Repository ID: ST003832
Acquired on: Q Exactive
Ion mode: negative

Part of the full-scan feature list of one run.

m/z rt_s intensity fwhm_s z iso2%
235.029 601 4.8e4 10 - -
365.003 602 1.4e5 12 - -
349.019 602 8.7e4 12 - -
527.107 602 5.0e4 15 - -
192.989 602 1.3e5 12 - -
188.020 602 8.1e4 18 - -
129.025 602 6.5e4 6 - -
208.986 602 6.4e4 10 - -
378.037 602 6.3e4 13 - -
170.058 602 6.3e4 13 - -
203.020 602 6.1e4 13 - -
126.020 602 5.7e4 12 - -
125.025 602 5.3e4 22 - -
411.061 602 5.0e4 13 - -
424.043 604 2.9e5 43 - -
495.080 604 1.5e5 15 - -
395.029 604 3.6e5 32 1 -
477.070 604 1.5e5 13 1 -
278.060 604 1.4e5 22 - -
171.067 604 1.2e5 10 - -
146.018 604 1.1e5 48 - -
179.069 604 1.1e5 12 - -
366.967 604 7.8e4 9 - -
330.047 604 6.1e4 22 - -
494.083 604 6.1e4 10 - -
230.987 604 6.0e4 7 - -
487.100 604 6.0e4 12 - -
125.900 604 6.0e4 30 - -
523.075 604 5.6e4 34 - -
241.218 604 5.4e4 10 - -
234.026 605 4.9e5 15 - -
598.038 605 1.4e5 12 1 -
112.988 605 6.4e5 37 - -
112.999 605 1.2e5 25 - -
179.056 605 7.0e4 7 - -
101.036 605 6.6e4 34 - -
529.086 605 6.4e4 11 - -
447.992 605 5.9e4 12 1 -
386.980 605 5.3e4 10 - -
412.052 605 5.3e4 4 - -
440.087 605 5.2e4 34 - -
601.036 605 5.0e4 13 - -
376.058 607 2.0e5 13 - -
397.044 607 1.4e5 33 1 -
334.047 607 1.3e5 34 - -
410.059 607 1.2e5 15 - -
78.957 607 9.6e4 16 - -
249.062 607 9.0e4 18 - -
442.074 607 7.7e4 14 - -
323.016 607 7.0e4 20 - -
620.022 607 6.3e4 13 - -
341.027 607 6.2e4 10 - -
350.043 607 5.9e4 4 - -
189.041 607 5.6e4 6 - -
505.065 607 5.5e4 16 - -
230.031 607 5.3e4 6 - -
600.032 607 5.2e4 10 - -
396.047 607 5.0e4 4 - -
290.968 607 4.9e4 6 - -
127.999 608 3.6e5 46 - -
346.057 608 1.5e5 13 - -
267.072 608 1.0e5 16 - -
134.047 608 8.1e4 16 - -
319.032 608 6.8e4 15 - -
624.041 608 6.4e4 6 - -
403.027 608 6.1e4 19 - -
175.017 610 4.7e5 9 - -
175.033 610 4.4e5 12 - -
174.965 610 3.1e5 16 - -
204.999 610 1.5e5 67 - -
385.016 610 1.4e5 17 - -
129.024 610 7.6e4 6 - -
259.023 610 6.8e4 13 - -
159.030 610 5.5e4 10 - -
401.011 610 4.8e4 4 - -
339.058 611 5.8e5 15 - -
441.070 611 3.4e5 39 - -
318.084 611 1.6e5 15 1 -
471.026 611 1.1e5 22 - -
100.988 611 6.2e4 16 - -
207.051 611 5.2e4 6 - -
87.045 611 5.0e4 51 - -
200.025 611 4.9e4 6 - -
353.054 613 5.2e5 22 1 -
335.044 613 4.2e5 27 1 -
279.054 613 1.0e5 3 - -
332.063 613 5.2e4 4 - -
323.029 613 1.3e5 11 - -
314.042 613 8.9e4 9 - -
568.131 613 8.5e4 15 - -
128.981 613 6.8e4 28 - -
331.049 614 4.1e5 12 1 -
147.024 614 1.6e5 16 - -
330.053 614 1.3e5 9 - -
275.041 614 1.1e5 19 - -
291.053 614 1.0e5 12 - -
324.026 614 1.0e5 9 - -
112.041 614 5.8e4 48 - -
216.020 614 5.3e4 7 - -
83.025 614 4.7e4 7 - -
289.021 616 5.8e5 15 1 -
364.058 616 2.8e5 10 - -
147.025 616 2.0e5 6 - -
303.054 616 1.2e5 7 - -
129.031 616 1.1e5 76 - -
340.061 616 8.5e4 12 1 -
333.028 616 6.7e4 16 - -
346.047 617 1.8e5 10 - -
613.144 617 1.2e5 12 - -
300.037 617 4.8e4 28 - -
71.014 617 5.6e5 13 - -
96.970 617 4.8e5 29 - -
166.044 617 1.3e5 33 - -
103.040 617 8.8e4 7 - -
440.074 617 8.7e4 36 - -
366.099 617 7.7e4 8 - -
93.035 617 6.8e4 33 - -
200.021 617 5.2e4 10 - -
381.015 617 4.9e4 9 - -
73.030 619 2.9e5 21 - -
303.033 619 2.0e5 6 2 -
443.015 619 2.0e5 19 1 -
258.039 619 1.7e5 9 - -
217.016 619 1.6e5 34 - -
302.534 619 1.6e5 13 - -
366.058 619 1.6e5 10 - -
371.048 619 1.3e5 32 - -
421.074 619 1.2e5 12 - -
394.033 619 1.1e5 24 - -
168.991 619 1.1e5 12 - -
614.141 619 1.1e5 13 1 23
345.024 619 1.0e5 9 - -
115.040 619 1.0e5 72 - -
173.027 619 9.5e4 6 - -
353.038 619 9.4e4 24 - -
246.062 619 9.1e4 12 - -
461.025 619 7.7e4 16 - -
755.081 619 7.2e4 10 - -
391.100 619 6.6e4 10 - -
88.041 619 6.2e4 22 - -
116.072 619 5.8e4 6 - -
559.099 619 5.5e4 4 - -
425.074 619 5.3e4 27 - -
299.039 619 5.0e4 16 - -
487.021 619 4.7e4 19 - -
86.033 620 6.0e4 19 - -
425.004 622 1.6e5 19 - -
505.032 622 5.7e4 13 - -
423.040 622 3.3e5 19 - -
291.084 622 2.4e5 13 - -
343.029 622 1.1e5 17 1 -
191.090 622 1.1e5 34 - -
100.012 622 1.0e5 54 - -
520.991 622 6.9e4 15 1 -
129.092 622 5.8e4 35 - -
342.077 622 5.2e4 30 - -
393.039 622 4.7e4 24 - -
71.014 623 4.8e5 9 - -
402.062 623 4.8e5 18 1 -
420.072 623 4.0e5 18 - -
191.011 623 2.0e5 22 - -
405.030 623 1.6e5 27 - -
129.024 623 1.1e5 6 - -
261.026 623 6.4e4 14 - -
239.017 623 5.8e4 12 - -
637.051 623 4.9e4 13 - -
390.983 624 5.1e4 30 - -
247.031 625 6.1e5 13 - -
441.051 625 2.9e5 16 1 -
130.999 625 2.1e5 52 - -
231.052 625 2.1e5 9 - -
152.981 625 1.7e5 31 - -
191.012 625 1.6e5 27 - -
294.994 625 1.0e5 28 - -
249.026 625 1.0e5 9 - -
147.077 625 9.7e4 12 - -
203.032 625 8.0e4 16 - -
313.005 625 7.4e4 6 - -
281.028 625 7.3e4 25 - -
422.076 625 7.1e4 15 1 -
158.010 625 6.9e4 10 - -
137.941 625 5.6e4 15 - -
134.048 625 5.0e4 7 - -
83.014 626 5.9e5 32 - -
341.074 626 3.6e5 33 - -
102.028 626 9.3e4 51 - -
129.015 626 8.3e4 12 - -
129.059 626 6.4e4 11 - -
208.047 626 6.2e4 18 - -
157.014 626 5.6e4 15 - -
361.040 628 1.1e5 19 - -
190.949 629 7.0e4 6 - -
231.028 631 7.6e4 12 - -
140.012 631 3.0e5 17 - -
175.017 631 2.0e5 15 - -
135.045 631 6.5e4 18 - -
78.959 631 6.2e4 6 - -
116.072 631 5.1e4 12 - -
349.034 632 1.3e5 12 - -
455.086 632 8.7e4 15 1 -
